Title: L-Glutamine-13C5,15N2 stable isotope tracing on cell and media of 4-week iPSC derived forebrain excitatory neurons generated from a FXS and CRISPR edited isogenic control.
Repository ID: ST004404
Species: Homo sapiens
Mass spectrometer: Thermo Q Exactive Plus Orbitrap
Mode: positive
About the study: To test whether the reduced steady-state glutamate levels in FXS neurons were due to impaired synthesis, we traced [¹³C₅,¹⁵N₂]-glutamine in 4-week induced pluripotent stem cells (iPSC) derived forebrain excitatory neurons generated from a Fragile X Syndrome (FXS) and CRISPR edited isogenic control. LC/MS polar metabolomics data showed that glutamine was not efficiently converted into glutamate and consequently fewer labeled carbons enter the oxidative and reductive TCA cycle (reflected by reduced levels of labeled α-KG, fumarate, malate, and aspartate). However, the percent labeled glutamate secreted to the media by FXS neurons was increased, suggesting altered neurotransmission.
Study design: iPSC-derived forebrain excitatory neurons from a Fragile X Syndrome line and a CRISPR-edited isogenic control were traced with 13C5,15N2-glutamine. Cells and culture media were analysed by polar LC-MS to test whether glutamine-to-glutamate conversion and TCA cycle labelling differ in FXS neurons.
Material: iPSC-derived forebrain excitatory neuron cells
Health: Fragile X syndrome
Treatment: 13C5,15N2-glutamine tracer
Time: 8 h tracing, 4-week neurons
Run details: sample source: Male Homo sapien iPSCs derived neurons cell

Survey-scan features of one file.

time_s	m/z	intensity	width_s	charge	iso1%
381	339.195	5.8e5	16	-	-
381	222.097	3.9e5	14	-	-
381	221.092	3.1e5	19	-	-
381	222.109	3.1e5	16	-	-
381	320.143	2.6e5	17	1	28
381	314.138	2.1e5	13	-	-
381	356.185	1.8e5	13	-	-
381	190.144	1.7e5	16	-	-
381	376.060	1.7e5	13	-	-
381	488.394	1.0e5	13	-	-
381	204.064	8.4e4	11	-	-
381	170.097	7.9e4	11	-	-
381	313.175	7.8e4	27	-	-
381	261.116	7.8e4	10	-	-
381	203.139	7.0e4	20	-	-
381	193.095	6.9e4	14	-	-
381	269.211	5.6e4	22	-	-
383	80.050	6.0e5	14	-	-
383	298.161	4.6e5	14	1	27
383	73.078	4.6e5	13	-	-
383	238.086	1.9e5	16	-	-
383	418.177	1.2e5	13	-	-
383	280.169	1.2e5	20	-	-
383	396.195	1.1e5	10	-	-
383	291.085	1.1e5	9	-	-
383	196.064	1.0e5	17	-	-
383	120.066	1.0e5	37	-	-
383	168.102	9.7e4	10	-	-
383	341.103	9.6e4	10	-	-
383	97.085	8.6e4	26	-	-
383	203.077	8.0e4	14	-	-
383	206.129	7.9e4	22	-	-
383	365.207	7.8e4	19	-	-
383	286.089	7.1e4	16	-	-
383	266.080	6.4e4	9	-	-
383	378.154	6.3e4	9	-	-
384	139.123	7.8e5	10	-	-
384	76.095	5.7e5	14	-	-
384	118.095	3.5e5	9	-	-
384	374.213	3.1e5	13	1	27
384	301.111	2.5e5	17	-	-
384	336.120	1.0e5	11	-	-
384	270.148	9.7e4	10	-	-
384	306.095	9.4e4	13	-	-
384	240.104	9.2e4	7	-	-
384	500.296	9.0e4	13	-	-
384	228.123	8.0e4	52	-	-
384	128.144	7.4e4	40	-	-
386	260.113	6.5e5	14	-	-
386	118.080	4.8e5	13	-	-
386	118.098	4.4e5	11	-	-
386	72.078	2.8e5	11	-	-
386	118.096	2.7e5	13	-	-
386	72.088	2.5e5	6	-	-
386	118.045	2.4e5	13	-	-
386	79.042	2.3e5	20	-	-
386	118.127	2.2e5	14	-	-
386	72.076	2.1e5	11	-	-
386	300.105	1.9e5	14	-	-
386	72.061	1.4e5	11	-	-
386	167.093	1.2e5	85	-	-
386	190.050	9.1e4	32	-	-
387	96.081	8.5e5	95	-	-
387	72.084	6.3e5	7	-	-
387	73.077	3.6e5	77	-	-
387	118.100	2.8e5	11	-	-
387	160.116	2.4e5	14	-	-
387	245.057	1.8e5	14	-	-
387	303.133	8.0e4	7	-	-
387	186.149	7.8e4	17	-	-
387	150.103	7.7e4	36	-	-
387	84.056	7.1e4	13	-	-
387	300.158	6.5e4	13	-	-
388	121.087	9.2e5	4	-	-
388	194.085	3.2e5	77	-	-
390	119.084	4.0e5	7	-	-
390	575.130	2.9e5	16	-	-
390	118.047	9.2e4	10	-	-
390	215.094	7.2e4	24	-	-
390	140.071	7.0e4	7	-	-
390	597.111	6.9e4	10	-	-
390	146.165	5.8e4	7	-	-
391	194.102	5.1e5	16	-	-
391	141.102	2.8e5	29	-	-
391	105.045	1.5e5	9	-	-
391	151.087	1.4e5	67	-	-
391	101.060	8.9e4	10	-	-
391	146.092	8.9e4	7	-	-
391	284.164	7.9e4	9	-	-
391	361.013	6.6e4	6	-	-
393	504.258	8.9e5	11	1	29
393	83.061	7.4e5	46	-	-
393	125.071	5.5e5	62	-	-
393	113.071	5.2e5	126	-	-
393	109.076	4.2e5	86	-	-
393	531.269	3.9e5	13	1	26
393	160.034	3.0e5	10	-	-
393	153.102	1.8e5	53	-	-
393	168.138	1.3e5	111	-	-
393	121.076	1.3e5	42	-	-
393	82.066	1.3e5	78	-	-
393	159.149	1.2e5	63	-	-
393	278.248	1.2e5	72	-	-
393	340.259	1.1e5	59	-	-
393	165.102	1.1e5	102	-	-
393	167.154	8.3e4	39	-	-
393	200.128	7.9e4	11	-	-
393	73.292	7.1e4	10	-	-
393	536.165	6.4e4	16	-	-
393	184.108	5.9e4	11	-	-
394	337.179	7.0e5	14	1	18
394	514.279	3.6e5	10	1	24
394	397.144	1.8e5	13	-	-
394	315.152	1.5e5	11	-	-
394	135.092	1.4e5	39	-	-
394	388.342	1.2e5	67	-	-
394	108.069	1.0e5	10	-	-
394	94.046	6.2e4	11	-	-
396	91.055	7.1e5	6	-	-
396	104.107	5.8e5	69	-	-
396	354.169	3.8e5	17	-	-
396	141.066	1.7e5	42	-	-
396	308.112	1.5e5	10	-	-
396	89.071	1.5e5	49	-	-
396	371.148	1.5e5	10	-	-
396	576.132	1.3e5	9	-	-
396	103.087	1.1e5	76	-	-
396	194.048	1.0e5	9	-	-
396	178.098	9.9e4	39	-	-
396	140.107	9.7e4	73	-	-
396	175.098	9.6e4	14	-	-
396	319.167	9.3e4	9	-	-
396	133.076	8.6e4	16	-	-
396	163.108	8.2e4	10	-	-
396	250.093	6.7e4	29	-	-
396	138.103	6.5e4	9	-	-
397	262.069	1.5e5	16	-	-
397	591.153	9.3e4	10	-	-
397	120.078	7.1e4	7	-	-
398	74.079	8.1e5	13	-	-
398	388.097	5.2e5	16	-	-
398	577.204	4.4e5	13	1	21
398	120.084	2.7e5	14	-	-
398	327.158	2.6e5	14	-	-
398	122.085	2.5e5	13	-	-
398	99.092	2.0e5	56	-	-
398	136.087	1.9e5	57	-	-
398	142.086	1.4e5	27	-	-
398	555.221	1.4e5	13	-	-
398	279.093	1.3e5	26	-	-
398	71.063	1.0e5	7	-	-
400	116.057	3.5e5	9	-	-
400	116.031	3.1e5	7	-	-
400	137.082	2.0e5	29	-	-
400	169.134	1.5e5	24	-	-
400	137.065	1.3e5	72	-	-
400	137.107	1.2e5	73	-	-
400	337.114	1.0e5	16	-	-
400	188.092	8.0e4	19	-	-
400	245.124	7.8e4	13	-	-
400	417.377	6.5e4	29	-	-
401	116.078	4.0e5	16	-	-
401	140.082	2.4e5	75	-	-
401	142.123	1.6e5	47	-	-
401	152.082	1.2e5	42	-	-
401	129.068	1.1e5	53	-	-
401	285.124	1.1e5	17	-	-
401	122.097	8.0e4	49	-	-
403	223.108	8.2e5	10	-	-
403	112.087	4.7e5	92	-	-
403	116.062	4.5e5	11	-	-
403	171.075	2.6e5	13	-	-
403	160.076	2.6e5	14	-	-
403	125.082	2.0e5	88	-	-
403	131.061	1.7e5	37	-	-
403	198.076	1.7e5	16	-	-
403	128.082	1.5e5	59	-	-
403	500.188	1.5e5	10	-	-
403	140.126	1.3e5	39	-	-
403	178.086	1.2e5	19	-	-
403	620.208	1.1e5	10	-	-
403	108.081	1.0e5	20	-	-
403	267.071	8.8e4	23	-	-
403	216.066	8.8e4	13	-	-
403	177.102	7.8e4	16	-	-
404	188.101	9.4e5	14	-	-
404	206.081	3.4e5	13	-	-
404	142.096	3.3e5	10	-	-
404	175.119	2.5e5	60	-	-
404	103.055	2.2e5	13	-	-
404	403.189	1.9e5	13	-	-
404	566.198	1.7e5	10	-	-
404	109.065	1.6e5	11	-	-
404	309.165	1.6e5	27	-	-
404	107.049	1.5e5	17	-	-
404	420.179	1.3e5	9	-	-
404	94.066	1.3e5	90	-	-
404	472.176	1.2e5	10	-	-
404	261.030	1.1e5	33	-	-
404	167.154	8.6e4	60	-	-
404	126.128	8.6e4	35	-	-
404	261.121	7.7e4	10	-	-
406	121.065	7.9e5	14	-	-
406	164.071	6.1e5	11	-	-
406	260.072	5.0e5	20	1	12
406	183.079	4.5e5	16	-	-
406	365.105	3.6e5	22	-	-
406	137.060	3.4e5	13	-	-
406	370.164	3.0e5	11	-	-
406	208.097	2.7e5	13	-	-
406	445.165	2.3e5	17	-	-
406	286.104	1.8e5	19	-	-
406	198.124	1.5e5	89	-	-
406	166.097	1.3e5	95	-	-
406	275.103	1.3e5	22	-	-
406	426.150	1.3e5	14	-	-
406	263.084	1.3e5	13	-	-
406	437.133	1.2e5	17	-	-
406	407.106	1.1e5	14	-	-
406	193.095	1.0e5	14	-	-
406	114.128	9.8e4	43	-	-
406	405.199	9.6e4	23	-	-
406	126.103	9.3e4	27	-	-
406	275.135	8.0e4	11	-	-
406	215.139	7.8e4	39	-	-
406	172.170	7.4e4	60	-	-
407	293.057	8.9e5	11	-	-
407	436.175	8.2e5	10	1	17
407	204.063	4.1e5	13	-	-
407	214.099	1.4e5	69	-	-
407	144.081	1.4e5	19	-	-
407	260.058	1.1e5	14	-	-
407	166.064	1.0e5	17	-	-
407	182.100	9.9e4	9	-	-
407	159.077	8.7e4	16	-	-
407	632.156	7.9e4	10	-	-
408	318.109	2.9e5	10	-	-
408	429.101	2.9e5	16	1	22
408	299.065	2.4e5	10	-	-
408	200.128	7.7e4	16	-	-
408	423.083	6.5e4	7	-	-
410	107.061	3.8e5	72	-	-
410	124.087	3.3e5	6	-	-
410	455.185	2.7e5	14	-	-
410	172.133	2.1e5	136	-	-
410	220.098	1.6e5	14	-	-
410	144.138	1.2e5	112	-	-
410	222.043	1.1e5	26	-	-
410	588.180	1.1e5	10	-	-
410	130.123	1.1e5	23	-	-
410	182.107	9.7e4	11	-	-
410	163.133	8.0e4	33	-	-
410	150.103	7.2e4	14	-	-
410	174.112	6.2e4	9	-	-
411	300.159	5.2e5	12	-	-
411	118.123	4.2e5	19	-	-
411	416.373	2.0e5	47	-	-
411	242.019	1.6e5	20	-	-
411	212.085	1.0e5	7	-	-
411	134.118	9.7e4	13	-	-
411	228.196	8.8e4	62	-	-
411	167.118	6.8e4	6	-	-
413	128.071	8.0e5	79	-	-
413	376.174	2.1e5	10	-	-
413	130.050	1.0e5	14	-	-
413	213.160	8.2e4	42	-	-
413	170.129	8.0e4	14	-	-
414	89.108	2.7e5	33	-	-
414	248.027	2.2e5	12	-	-
414	187.144	1.6e5	17	-	-
414	181.097	1.0e5	40	-	-
414	97.040	1.0e5	80	-	-
416	136.087	1.4e5	39	-	-
416	195.113	1.2e5	26	-	-
417	333.169	3.5e5	12	-	-
417	146.980	3.1e5	29	-	-
417	360.180	2.7e5	19	-	-
417	213.123	1.5e5	86	-	-
417	101.116	1.1e5	59	-	-
417	339.264	1.0e5	32	-	-
417	301.093	1.0e5	17	-	-
417	100.051	9.4e4	56	-	-
417	285.069	9.3e4	10	-	-
419	144.982	6.2e5	83	-	-
419	148.097	4.5e5	79	-	-
419	178.123	4.0e5	144	-	-
419	343.189	3.3e5	16	-	-
419	244.064	3.2e5	10	-	-
419	192.087	3.1e5	12	-	-
419	123.078	1.6e5	12	-	-
419	180.044	1.4e5	22	-	-
419	200.058	1.3e5	19	-	-
419	183.160	1.1e5	39	-	-
419	186.944	7.9e4	10	-	-
419	133.076	7.7e4	37	-	-
420	164.067	6.7e5	46	-	-
420	102.092	6.2e5	14	-	-
420	144.928	2.3e5	12	-	-
420	97.992	1.3e5	59	-	-
420	156.138	1.1e5	109	-	-
420	76.076	1.1e5	83	-	-
420	146.118	1.0e5	13	-	-
420	168.102	9.2e4	42	-	-
420	183.113	7.9e4	43	-	-
420	159.100	7.5e4	9	-	-
420	297.159	5.5e4	12	-	-
421	128.954	7.4e5	14	-	-
421	139.018	4.9e5	36	-	-
421	103.039	3.5e5	13	-	-
421	168.066	2.8e5	133	-	-
421	278.101	2.1e5	14	-	-
421	151.097	2.1e5	29	-	-
421	204.087	1.4e5	44	-	-
421	173.092	1.2e5	33	-	-
421	169.134	1.0e5	27	-	-
421	134.060	8.2e4	27	-	-
421	141.051	6.5e4	17	-	-
421	122.097	6.3e4	12	-	-
423	163.110	8.3e5	12	-	-
423	101.108	3.3e5	59	-	-
423	156.102	1.6e5	27	-	-
423	271.143	8.5e4	22	-	-
423	100.040	7.9e4	70	-	-
423	120.056	7.7e4	29	-	-
423	156.991	7.6e4	23	-	-
424	139.087	2.1e5	57	-	-
424	259.190	8.8e4	40	-	-
424	146.165	7.2e4	35	-	-
424	413.213	7.1e4	19	-	-
426	102.128	4.5e5	75	-	-
426	162.128	3.5e5	6	-	-
426	162.124	3.0e5	13	-	-
426	250.010	1.7e5	6	-	-
426	125.038	1.4e5	32	-	-
426	166.064	1.4e5	26	-	-
426	435.200	1.0e5	14	-	-
426	182.118	8.5e4	24	-	-
426	320.098	8.5e4	16	-	-
426	398.232	6.4e4	26	-	-
427	225.991	2.1e5	16	-	-
427	188.092	1.8e5	20	-	-
427	166.045	1.6e5	16	-	-
427	229.049	1.3e5	10	-	-
427	124.042	1.3e5	12	-	-
427	436.341	9.1e4	14	-	-
427	95.086	7.4e4	23	-	-
427	236.164	5.7e4	17	-	-
429	397.045	1.7e5	9	-	-
429	167.052	1.6e5	7	-	-
429	108.081	5.3e4	16	-	-
430	204.009	9.2e5	12	-	-
430	280.104	1.8e5	17	-	-
430	375.063	1.5e5	9	-	-
430	421.105	1.5e5	13	-	-
430	353.081	1.4e5	10	-	-
430	375.050	1.3e5	10	-	-
430	368.036	1.1e5	6	-	-
430	124.112	1.1e5	56	-	-
430	212.083	9.2e4	19	-	-
430	189.035	6.5e4	10	-	-
430	87.056	6.3e4	20	-	-
430	143.118	6.2e4	16	-	-
430	148.087	4.8e4	9	-	-
432	74.024	6.7e5	13	-	-
432	102.055	5.8e5	19	-	-
432	75.027	4.4e5	13	-	-
432	181.008	2.4e5	10	-	-
432	428.275	1.8e5	50	-	-
432	353.069	1.0e5	9	-	-
432	387.161	8.5e4	9	-	-
432	134.118	8.3e4	19	-	-
432	399.123	8.3e4	6	-	-
433	90.092	7.9e5	10	-	-
433	279.159	2.4e5	135	-	-
433	298.103	1.9e5	13	-	-
433	244.030	1.0e5	14	-	-
433	234.185	8.3e4	17	-	-
433	228.171	5.4e4	13	-	-
434	286.130	2.9e5	10	-	-
434	284.197	2.6e5	12	-	-
434	175.108	2.0e5	17	-	-
434	155.082	1.4e5	44	-	-
434	340.099	1.2e5	12	-	-
434	115.050	9.7e4	46	-	-
434	203.139	7.6e4	14	-	-
434	166.123	7.0e4	10	-	-
434	318.097	5.7e4	7	-	-
434	417.376	5.4e4	10	-	-
436	466.189	4.5e5	6	-	-
436	299.065	3.9e5	10	-	-
436	207.080	1.4e5	9	-	-
436	293.056	1.4e5	9	-	-
436	301.093	1.0e5	29	-	-
436	315.039	9.7e4	7	-	-
436	340.259	7.1e4	22	-	-
437	350.088	4.2e5	27	-	-
437	212.087	1.7e5	19	-	-
437	391.284	8.4e4	22	-	-
437	237.090	7.6e4	6	-	-
437	141.007	6.9e4	16	-	-
